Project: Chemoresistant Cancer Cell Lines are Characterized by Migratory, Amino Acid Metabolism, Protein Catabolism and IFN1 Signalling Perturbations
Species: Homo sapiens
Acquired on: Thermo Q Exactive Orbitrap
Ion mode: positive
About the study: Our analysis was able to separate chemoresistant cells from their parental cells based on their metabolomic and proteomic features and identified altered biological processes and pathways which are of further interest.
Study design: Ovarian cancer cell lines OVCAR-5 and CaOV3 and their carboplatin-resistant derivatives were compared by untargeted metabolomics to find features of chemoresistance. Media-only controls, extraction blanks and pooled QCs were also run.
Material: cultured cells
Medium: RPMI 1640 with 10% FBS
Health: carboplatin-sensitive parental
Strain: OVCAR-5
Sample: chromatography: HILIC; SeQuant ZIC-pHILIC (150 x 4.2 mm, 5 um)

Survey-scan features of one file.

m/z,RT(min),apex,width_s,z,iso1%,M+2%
417.7747,6.40,7.6e6,91,-,-,-
411.7800,6.46,2.1e7,91,-,-,-
500.7132,6.47,7.1e6,65,-,-,-
144.9871,6.47,5.3e6,6,-,-,-
415.7765,6.50,2.6e7,91,-,-,-
502.7114,6.78,1.5e7,66,-,-,-
504.7095,6.78,1.3e7,72,-,-,-
593.6424,6.79,6.1e6,57,-,-,-
506.7079,6.84,6.1e6,59,-,-,-
387.2487,6.91,5.1e6,17,1,28,-
595.6403,6.91,3.7e6,58,-,-,-
475.3257,6.93,7.7e6,7,1,27,-
591.6440,6.93,5.3e6,53,-,-,-
453.3437,6.94,3.1e8,14,1,27,4
470.3703,6.94,1.0e8,14,1,27,4
696.5376,6.94,3.4e7,13,1,44,11
679.5109,6.96,1.6e8,14,1,43,10
701.4933,6.96,7.6e6,10,1,48,9
244.2013,6.96,6.7e6,7,-,-,-
176.0741,6.96,4.2e6,6,-,-,-
340.2594,6.97,1.9e8,20,2,44,-
227.1754,6.99,4.1e8,8,1,13,3
281.0955,6.99,1.7e7,5,1,18,-
352.1325,7.00,1.4e7,5,1,16,-
453.8453,7.00,1.4e7,11,-,-,-
151.0966,7.00,6.0e6,5,-,-,-
204.1232,7.00,4.3e6,5,-,-,-
326.3777,7.00,4.2e6,5,-,-,-
168.1232,7.00,3.6e6,4,-,-,-
355.0633,7.02,8.8e7,5,1,20,3
524.2655,7.02,9.3e6,3,-,-,-
652.1527,7.02,5.4e6,4,-,-,-
190.0531,7.02,3.8e6,5,-,-,-
298.0967,7.04,5.4e8,5,1,12,4
194.0813,7.04,8.8e7,5,1,12,-
192.0691,7.04,2.5e7,5,1,9,-
136.0614,7.04,2.4e7,5,1,4,-
134.0813,7.04,2.2e7,4,-,-,-
174.0549,7.04,1.9e7,4,-,-,-
162.0585,7.04,1.8e7,5,1,6,-
491.1713,7.04,1.3e7,4,-,-,-
413.2887,7.04,7.0e6,4,-,-,-
181.1085,7.04,6.0e6,4,-,-,-
144.0657,7.04,5.3e6,5,-,-,-
425.1378,7.04,5.3e6,4,-,-,-
206.0846,7.04,5.3e6,3,-,-,-
279.0910,7.04,5.3e6,4,-,-,-
316.1291,7.04,4.6e6,3,-,-,-
150.0585,7.04,3.9e6,4,-,-,-
211.1079,7.04,3.9e6,5,-,-,-
123.0555,7.05,2.8e8,5,1,6,-
167.0929,7.05,1.5e8,5,1,9,-
174.0762,7.05,3.7e7,6,1,8,-
128.0708,7.05,2.3e7,5,1,7,-
180.0656,7.05,1.7e7,5,1,10,-
360.0184,7.05,6.8e6,6,1,16,53
114.0552,7.05,5.0e6,5,-,-,-
205.0643,7.05,4.8e6,6,-,-,-
471.1666,7.05,4.0e6,4,-,-,-
263.0960,7.07,8.9e6,9,1,18,-
148.0428,7.08,7.8e7,10,1,6,6
252.1090,7.08,4.3e6,8,-,-,-
152.0499,7.11,5.3e6,10,-,-,-
246.1699,7.14,1.2e8,18,1,13,-
176.0377,7.14,4.4e7,17,1,6,5
456.1259,7.26,1.6e7,16,1,25,10
192.8876,7.43,7.8e6,188,-,-,-
244.1544,7.44,6.0e6,18,1,13,-
234.0770,7.49,6.1e6,82,-,-,-
194.8858,7.52,7.3e6,190,-,-,-
271.0747,7.61,6.1e6,18,1,16,-
170.0813,7.67,1.8e8,14,1,9,1
152.0707,7.69,9.1e6,14,1,10,-
137.0460,7.69,4.3e6,13,-,-,-
616.4057,7.73,5.5e6,25,-,-,-
637.3854,7.75,4.0e6,24,1,48,-
615.4033,7.79,1.5e7,25,-,-,-
168.0656,7.85,1.4e7,15,1,10,-
150.0551,7.85,5.1e6,14,-,-,-
232.1543,7.87,6.9e7,21,1,12,1
373.2332,7.87,5.0e6,91,-,-,-
481.2115,7.96,4.7e6,20,-,-,-
144.9870,8.01,6.3e6,5,-,-,-
206.0815,8.11,3.8e6,13,1,14,-
220.0820,8.32,7.8e6,13,1,10,-
268.1040,8.38,4.6e6,15,-,-,-
180.0656,8.46,1.6e7,14,-,-,-
191.0485,8.46,1.3e7,17,1,8,-
176.0377,8.46,1.1e7,33,-,-,-
242.0999,8.46,9.6e6,41,1,12,-
112.0871,8.46,4.2e6,160,-,-,-
220.1180,8.55,2.2e8,16,1,11,-
136.0230,8.55,3.8e6,19,-,-,-
134.0271,8.57,9.0e7,16,-,-,-
223.1193,8.57,8.9e6,15,-,-,-
138.0343,8.57,3.9e6,15,-,-,-
314.0917,8.58,4.1e6,20,-,-,-
222.1157,8.61,9.4e7,14,-,-,-
574.2251,8.61,9.3e6,11,1,30,12
224.1115,8.61,4.5e6,13,-,-,-
135.0305,8.61,3.8e6,17,-,-,-
245.0953,8.64,9.3e6,15,-,-,-
353.1163,8.66,2.9e8,15,1,19,4
597.2057,8.66,4.1e6,11,1,38,15
705.2252,8.67,2.5e7,11,1,43,17
309.1265,8.67,1.4e7,14,1,20,-
727.2076,8.69,8.0e6,16,1,43,18
160.0423,8.69,5.0e6,15,-,-,-
198.0874,8.70,4.4e7,16,1,9,-
258.1083,8.70,5.3e6,16,-,-,-
564.2042,8.73,3.6e6,18,-,-,-
375.0983,8.79,1.1e7,55,-,-,-
370.1540,8.84,5.4e6,25,1,20,-
144.9915,8.87,5.0e6,17,-,-,-
290.1234,8.93,1.4e7,14,1,14,-
218.1387,8.94,4.1e7,14,1,11,1
146.0813,8.99,1.4e7,16,-,-,-
132.0656,8.99,1.4e7,20,1,8,-
144.9941,8.99,4.5e6,186,-,-,-
171.0765,9.13,8.2e6,16,-,-,-
234.9189,9.16,7.0e6,189,-,-,-
373.2332,9.23,3.8e7,52,1,22,4
166.0725,9.23,6.9e6,14,-,-,-
229.1547,9.25,4.1e6,14,-,-,-
114.0746,9.29,6.0e6,12,-,-,-
115.0636,9.31,9.0e6,12,-,-,-
305.9473,9.31,5.8e6,11,-,-,-
307.9453,9.31,5.4e6,12,-,-,-
114.0663,9.33,7.9e8,12,1,5,-
289.0468,9.33,7.0e7,10,1,9,44
227.1252,9.33,4.0e7,8,1,6,-
217.0145,9.33,2.0e7,15,1,6,45
325.1539,9.33,8.3e6,13,1,13,-
396.8777,9.33,4.1e6,13,-,-,-
114.0553,9.36,5.4e6,11,-,-,-
114.0812,9.36,5.3e6,4,-,-,-
144.9626,9.46,4.0e6,12,-,-,-
144.9822,9.49,5.4e8,191,-,-,-
146.9804,9.49,2.5e8,190,1,4,-
233.9148,9.49,1.3e8,189,-,-,-
235.9130,9.49,1.2e8,189,1,6,22
103.9555,9.49,2.7e7,188,-,-,-
105.9537,9.49,1.3e7,186,-,-,-
145.9793,9.49,4.4e6,188,-,-,-
141.0660,9.54,8.7e6,16,-,-,-
121.9663,9.55,5.4e6,180,-,-,-
294.1546,9.58,1.1e7,19,-,-,-
262.1647,9.58,5.0e6,20,-,-,-
162.0761,9.60,3.9e6,14,-,-,-
166.0863,9.64,3.0e8,15,1,10,1
120.0809,9.64,7.3e7,15,1,9,-
377.1740,9.64,5.7e6,14,1,29,-
176.1136,9.70,4.6e7,15,-,-,-
190.0711,9.70,1.9e7,15,1,8,-
129.1047,9.70,8.7e6,15,-,-,-
144.0657,9.70,5.8e6,16,-,-,-
130.1592,9.72,1.3e7,45,-,-,-
144.9728,9.72,4.0e6,64,-,-,-
145.9854,9.76,2.3e7,190,-,-,-
228.0980,9.84,6.7e6,15,1,13,-
86.0965,9.92,4.8e6,7,-,-,-
171.1129,9.96,6.9e6,310,-,-,-
221.0920,10.11,3.8e6,14,-,-,-
115.0868,10.16,1.8e7,14,1,7,-
204.1232,10.22,2.9e8,16,1,10,-
132.1155,10.22,4.9e6,19,-,-,-
132.1102,10.24,7.4e6,14,-,-,-
134.1058,10.24,4.2e6,16,-,-,-
132.1202,10.25,9.5e6,9,-,-,-
132.0856,10.25,6.4e6,11,-,-,-
173.1285,10.27,4.1e6,16,-,-,-
132.1020,10.28,1.1e9,19,1,7,-
139.1192,10.30,9.3e7,17,-,-,-
261.1444,10.31,2.3e7,22,1,13,-
133.0994,10.31,4.5e6,14,-,-,-
132.0824,10.33,8.3e6,5,-,-,-
92.1104,10.33,5.7e6,18,-,-,-
209.0922,10.34,2.0e7,15,1,11,-
132.1226,10.34,4.3e6,5,-,-,-
130.0500,10.43,6.6e8,18,1,6,1
259.0924,10.43,2.3e8,15,1,11,2
171.0765,10.43,1.2e7,20,-,-,-
475.3257,10.43,4.0e6,20,-,-,-
281.0743,10.45,6.3e6,14,1,11,-
797.2442,10.45,5.2e6,11,-,-,-
130.0588,10.46,3.9e6,23,-,-,-
152.0319,10.49,1.0e7,15,-,-,-
130.0679,10.51,3.9e6,5,-,-,-
162.0762,10.55,4.5e7,12,1,6,-
130.0863,10.60,9.4e6,12,1,13,-
132.1203,10.64,4.6e6,4,-,-,-
86.0965,10.73,5.5e7,16,1,7,-
343.1896,10.73,1.2e7,17,1,16,-
132.0939,10.73,7.3e6,14,-,-,-
118.0795,10.73,5.7e6,11,-,-,-
133.0995,10.73,3.8e6,14,-,-,-
132.0916,10.75,6.4e6,18,-,-,-
118.0776,10.75,5.8e6,14,-,-,-
221.0346,10.78,6.7e6,17,-,-,-
118.0864,10.80,1.0e9,13,1,6,-
